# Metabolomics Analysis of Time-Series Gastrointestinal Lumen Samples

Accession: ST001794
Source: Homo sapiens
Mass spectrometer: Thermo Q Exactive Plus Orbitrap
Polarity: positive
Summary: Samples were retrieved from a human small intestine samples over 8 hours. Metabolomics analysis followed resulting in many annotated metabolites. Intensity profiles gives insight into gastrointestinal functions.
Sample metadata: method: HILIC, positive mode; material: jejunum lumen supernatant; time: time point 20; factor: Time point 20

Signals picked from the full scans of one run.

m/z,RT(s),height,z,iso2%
60.045,764,7.5e5,-,-
114.092,764,6.4e5,-,-
214.030,764,5.4e5,-,-
134.118,764,3.5e5,-,-
102.128,765,2.1e6,-,-
111.092,765,1.6e6,-,-
139.123,765,1.3e6,-,-
116.107,765,7.2e5,1,-
122.097,766,1.1e6,-,-
214.145,766,5.0e5,-,-
90.092,767,2.2e6,-,-
60.045,767,8.6e5,-,-
88.112,767,6.1e5,-,-
83.061,767,5.6e5,-,-
214.113,768,2.2e5,-,-
214.065,768,1.6e5,-,-
145.170,768,3.5e5,-,-
90.092,769,2.1e6,-,-
102.128,769,2.0e6,-,-
101.079,769,4.7e5,-,-
60.045,769,7.9e5,1,-
77.039,770,1.8e6,-,-
214.151,770,3.8e5,-,-
90.092,771,2.0e6,-,-
60.045,771,8.4e5,-,-
117.139,771,2.4e5,-,-
122.097,771,1.1e6,-,-
135.102,772,6.2e5,-,-
75.100,773,1.0e6,-,-
75.100,773,1.2e6,-,-
60.045,773,7.5e5,-,-
116.107,773,5.8e5,-,-
102.128,774,2.1e6,-,-
111.092,774,1.4e6,-,-
88.112,774,6.6e5,-,-
60.045,776,1.0e6,1,-
102.128,777,1.8e6,-,-
90.092,777,1.8e6,-,-
111.092,777,1.4e6,-,-
116.107,777,5.8e5,1,-
83.061,777,5.7e5,-,-
78.042,778,1.9e5,-,-
75.100,778,1.1e6,-,-
139.123,778,1.2e6,-,-
88.112,779,5.5e5,-,-
122.097,779,1.1e6,-,-
214.151,780,4.2e5,-,-
214.113,780,1.6e5,-,-
77.039,780,2.0e6,-,-
95.049,780,5.4e5,1,-
214.036,780,4.8e5,-,-
142.004,780,2.0e5,-,-
111.092,782,1.4e6,-,-
88.112,782,5.9e5,-,-
167.155,782,5.2e5,-,-
60.045,783,7.7e5,-,-
214.151,783,3.9e5,-,-
118.087,783,1.5e6,-,-
122.097,783,1.2e6,-,-
90.977,784,2.1e5,-,-
92.037,784,2.0e5,-,-
60.045,785,8.0e5,-,-
214.031,785,6.4e5,-,-
198.177,785,1.7e5,-,-
77.039,785,1.8e6,-,-
111.092,785,1.4e6,-,-
122.097,786,1.3e6,-,-
83.061,787,6.2e5,-,-
101.079,787,4.9e5,-,-
214.033,787,6.8e5,-,-
122.097,789,1.2e6,-,-
77.039,789,1.9e6,-,-
214.150,789,5.8e5,-,-
214.113,789,2.3e5,-,-
118.087,790,1.4e6,-,-
142.159,790,1.6e5,-,-
111.092,790,1.3e6,-,-
90.092,790,1.2e6,-,-
214.068,791,1.9e5,-,-
117.139,792,1.8e5,-,-
111.092,793,1.4e6,-,-
122.097,793,1.2e6,-,-
88.112,793,5.3e5,-,-
198.177,793,1.7e5,-,-
77.039,793,1.9e6,1,-
214.113,793,1.6e5,-,-
214.147,793,6.3e5,-,-
210.198,793,2.3e5,-,-
75.100,794,8.2e5,-,-
113.108,794,2.3e6,-,-
214.036,796,4.6e5,-,-
214.144,796,3.8e5,-,-
139.123,796,1.1e6,-,-
77.039,797,2.0e6,-,-
118.066,797,2.2e6,-,-
111.092,797,1.3e6,-,-
122.097,797,1.3e6,-,-
60.045,797,8.5e5,-,-
113.108,798,2.2e6,-,-
214.068,798,1.6e5,-,-
101.079,799,4.9e5,-,-
83.061,799,6.7e5,-,-
102.128,800,1.4e6,-,-
60.045,800,1.0e6,-,-
79.021,800,3.1e5,-,-
122.097,801,1.3e6,-,-
139.123,801,1.1e6,-,-
214.030,801,5.8e5,-,-
88.112,801,5.0e5,-,-
90.092,801,8.1e5,-,-
113.108,801,2.1e6,-,-
72.081,801,2.4e6,-,-
163.133,801,1.0e6,-,-
92.037,802,2.2e5,-,-
102.128,802,1.3e6,-,-
135.102,803,5.9e5,1,-
88.112,803,4.9e5,1,-
90.977,803,2.0e5,-,-
122.097,803,1.2e6,-,-
77.039,803,1.7e6,-,-
111.092,803,1.2e6,-,-
61.040,803,3.4e5,-,-
102.128,804,1.3e6,-,-
74.099,804,2.7e5,-,-
214.034,804,6.6e5,-,-
214.150,804,4.3e5,-,-
214.102,805,1.2e6,-,-
214.144,805,3.5e5,-,-
72.081,805,2.3e6,-,-
95.049,805,5.1e5,-,-
105.045,805,2.1e5,-,-
182.166,805,1.7e5,-,-
92.037,807,1.9e5,-,-
75.100,807,7.9e5,-,-
77.039,807,1.9e6,-,-
122.097,807,1.3e6,-,-
88.112,807,5.1e5,-,-
142.004,808,1.9e5,-,-
75.100,808,7.7e5,-,-
116.107,808,4.1e5,-,-
101.079,808,4.9e5,-,-
111.092,808,1.2e6,-,-
118.066,809,2.2e6,-,-
122.097,809,1.3e6,-,-
113.108,809,1.9e6,-,-
105.045,809,1.8e5,-,-
60.045,809,9.3e5,-,-
83.061,809,6.7e5,-,-
61.040,809,3.2e5,-,-
214.147,810,6.4e5,-,-
90.092,811,5.1e5,-,-
95.049,811,5.0e5,-,-
116.107,811,3.9e5,-,-
214.071,811,3.0e5,-,-
77.039,812,1.7e6,1,-
122.097,812,1.3e6,-,-
111.092,812,1.2e6,-,-
88.112,812,4.7e5,-,-
214.151,812,2.4e5,-,-
82.945,812,1.6e5,-,-
72.081,813,1.7e6,-,-
75.100,813,7.1e5,-,-
214.068,813,2.0e5,-,-
72.081,813,1.8e6,-,-
88.112,814,4.6e5,-,-
72.081,814,1.8e6,-,-
77.039,814,1.7e6,-,-
111.092,814,1.2e6,-,-
60.045,815,9.0e5,-,-
214.035,815,4.7e5,-,-
60.045,816,9.1e5,-,-
135.102,816,7.2e5,-,-
95.049,816,5.3e5,1,-
102.128,816,1.1e6,-,-
80.948,817,4.1e5,-,-
113.108,817,1.5e6,-,-
122.097,817,1.5e6,-,-
111.092,817,1.2e6,-,-
102.128,817,1.1e6,-,-
141.959,817,2.2e5,-,-
77.039,818,1.9e6,-,-
101.079,818,4.9e5,-,-
214.036,818,5.4e5,-,-
214.150,818,5.1e5,-,-
142.004,819,2.1e5,-,-
61.040,819,3.0e5,-,-
60.045,820,1.1e6,-,-
198.177,820,2.0e5,-,-
102.128,820,1.0e6,-,-
118.087,820,9.1e5,-,-
111.092,821,1.0e6,-,-
72.081,821,1.4e6,-,-
83.061,821,7.3e5,-,-
122.097,822,1.4e6,-,-
214.151,822,4.7e5,-,-
77.039,822,1.8e6,-,-
118.087,822,9.5e5,-,-
214.029,822,2.6e5,-,-
111.092,823,1.1e6,-,-
105.045,823,2.2e5,-,-
139.123,823,8.3e5,-,-
90.092,823,2.8e5,-,-
83.061,824,7.2e5,-,-
115.123,824,3.9e5,-,-
122.097,824,1.4e6,-,-
61.040,824,3.1e5,-,-
102.128,825,9.5e5,-,-
118.087,825,8.4e5,-,-
214.144,825,4.4e5,-,-
95.049,826,4.3e5,-,-
122.097,826,1.5e6,-,-
118.087,826,8.5e5,-,-
102.128,828,9.1e5,-,-
113.108,829,1.3e6,-,-
139.123,829,8.0e5,-,-
214.148,829,6.1e5,1,-
82.945,829,1.7e5,-,-
113.108,829,1.3e6,-,-
139.123,830,7.1e5,-,-
83.061,830,7.9e5,-,-
60.045,831,1.1e6,-,-
84.081,831,5.0e5,-,-
101.080,831,4.4e5,-,-
111.092,831,9.9e5,-,-
144.983,831,5.9e5,-,-
113.108,831,1.2e6,-,-
77.039,831,1.7e6,1,-
214.035,831,5.6e5,-,-
88.112,831,4.0e5,-,-
214.031,832,6.1e5,-,-
214.151,832,3.5e5,-,-
113.108,832,1.1e6,-,-
122.097,833,1.5e6,-,-
162.907,833,2.2e5,-,-
83.061,833,7.8e5,-,-
95.049,833,4.7e5,-,-
214.036,833,4.6e5,-,-
118.087,834,7.5e5,-,-
75.100,834,4.5e5,-,-
84.081,835,6.1e5,-,-
122.097,835,1.6e6,-,-
83.061,836,7.6e5,-,-
61.040,836,3.2e5,-,-
83.061,837,8.3e5,-,-
139.123,837,6.0e5,-,-
214.151,837,2.2e5,-,-
111.092,837,8.3e5,-,-
72.081,839,8.7e5,-,-
77.039,839,1.8e6,-,-
111.092,839,8.6e5,-,-
122.097,839,1.5e6,-,-
118.087,839,6.5e5,-,-
102.128,839,7.9e5,-,-
84.081,839,7.0e5,-,-
80.948,839,3.9e5,-,-
214.068,839,1.9e5,-,-
61.040,840,3.0e5,-,-
92.037,840,2.6e5,-,-
214.143,840,2.7e5,-,-
72.081,840,7.8e5,-,-
60.045,840,1.2e6,-,-
83.061,840,8.6e5,-,-
122.097,841,1.5e6,-,-
135.102,841,7.6e5,-,-
84.081,841,7.0e5,-,-
214.147,841,6.3e5,-,-
139.123,841,5.6e5,-,-
80.948,841,3.7e5,-,-
214.145,842,4.9e5,-,-
77.039,842,1.8e6,-,-
60.045,843,1.3e6,-,-
118.087,843,5.4e5,-,-
83.061,843,8.5e5,-,-
84.081,843,7.8e5,-,-
113.108,843,7.9e5,-,-
111.092,843,7.6e5,-,-
214.064,844,1.6e5,-,-
77.039,845,1.8e6,-,-
84.081,845,8.8e5,-,-
383.400,845,1.7e5,1,-
144.983,845,4.7e5,-,-
83.061,845,9.2e5,-,-
118.087,845,5.4e5,-,-
214.150,846,5.6e5,-,-
75.100,846,4.9e5,-,-
122.097,846,1.5e6,-,-
102.128,846,7.0e5,-,-
77.039,846,1.9e6,1,-
111.092,846,7.2e5,-,-
113.108,847,6.9e5,-,-
83.061,848,8.0e5,-,-
122.097,848,1.5e6,-,-
72.081,848,6.4e5,-,-
214.150,848,4.8e5,-,-
83.061,848,8.3e5,-,-
113.108,848,6.6e5,-,-
101.079,848,5.2e5,-,-
80.948,848,3.7e5,-,-
102.128,849,6.9e5,-,-
214.032,849,6.7e5,-,-
214.145,849,4.4e5,-,-
92.037,849,3.6e5,-,-
115.123,849,3.2e5,-,-
60.045,849,1.5e6,1,-
144.983,849,4.7e5,-,-
214.037,849,2.8e5,1,-
72.081,850,5.9e5,-,-
196.174,850,2.2e5,-,-
101.079,851,5.0e5,-,-
122.097,851,1.5e6,-,-
77.039,851,1.7e6,-,-
83.061,851,9.5e5,-,-
144.983,851,4.4e5,-,-
72.081,852,5.3e5,-,-
214.095,852,2.2e6,-,-
83.061,852,8.4e5,-,-
113.108,852,6.4e5,-,-
84.081,852,1.1e6,-,-
214.037,852,3.2e5,-,-
77.039,853,2.1e6,-,-
214.033,853,6.6e5,-,-
214.151,853,4.8e5,-,-
114.092,853,4.1e5,-,-
142.004,853,2.4e5,-,-
144.983,854,4.5e5,-,-
214.036,854,3.9e5,-,-
77.039,854,1.9e6,-,-
214.146,854,7.0e5,-,-
111.092,854,6.5e5,-,-
158.031,854,1.7e5,-,-
60.045,854,1.7e6,-,-
75.100,854,4.1e5,-,-
122.097,855,1.5e6,-,-
214.032,855,6.8e5,-,-
214.071,855,2.5e5,-,-
122.097,856,1.6e6,-,-
113.108,856,5.4e5,-,-
72.081,856,4.5e5,-,-
114.092,856,4.1e5,-,-
60.045,856,1.4e6,-,-
214.151,857,5.6e5,-,-
80.050,857,2.4e5,-,-
163.133,857,9.2e5,-,-
77.039,857,1.9e6,1,-
101.079,857,5.1e5,-,-
84.081,858,1.4e6,-,-
60.045,858,1.6e6,-,-
214.035,858,6.0e5,-,-
214.031,859,5.8e5,-,-
77.039,860,1.9e6,-,-
122.097,860,1.5e6,-,-
84.081,860,1.0e6,-,-
122.097,861,1.5e6,-,-
92.037,861,3.6e5,-,-
214.035,863,5.7e5,1,-
95.049,863,4.2e5,-,-
214.068,863,2.2e5,-,-
78.042,863,1.6e5,-,-
60.045,863,1.5e6,-,-
101.079,863,5.6e5,-,-
118.066,865,2.3e6,-,-
77.039,865,2.0e6,-,-
115.123,865,3.0e5,-,-
214.032,865,6.9e5,1,-
122.097,866,1.6e6,-,-
119.069,866,3.3e5,-,-
135.102,866,5.6e5,-,-
77.039,866,2.0e6,1,-
214.149,866,6.7e5,1,-
214.071,866,3.3e5,-,-
102.128,867,5.9e5,-,-
142.004,867,1.7e5,-,-
84.081,867,7.5e5,-,-
122.097,867,1.7e6,-,-
60.045,867,1.1e6,-,-
196.174,867,2.4e5,-,-
214.036,868,5.8e5,-,-
60.045,868,1.1e6,-,-
214.954,868,1.6e5,-,-
77.039,869,1.8e6,-,-
101.079,870,5.7e5,-,-
84.081,870,4.8e5,-,-
135.102,870,9.0e5,1,-
115.123,870,2.6e5,-,-
214.113,870,2.3e5,-,-
89.060,870,1.6e5,-,-
83.061,872,7.0e5,-,-
114.092,872,4.2e5,-,-
77.039,872,1.8e6,-,-
111.092,873,4.8e5,-,-
92.037,873,3.8e5,-,-
214.035,874,5.9e5,-,-
75.100,874,4.5e5,-,-
214.144,874,2.8e5,-,-
101.079,874,5.7e5,-,-
102.128,874,5.7e5,1,-
142.004,875,2.1e5,-,-
77.039,875,1.8e6,1,-
214.147,875,6.0e5,-,-
122.097,876,1.5e6,-,-
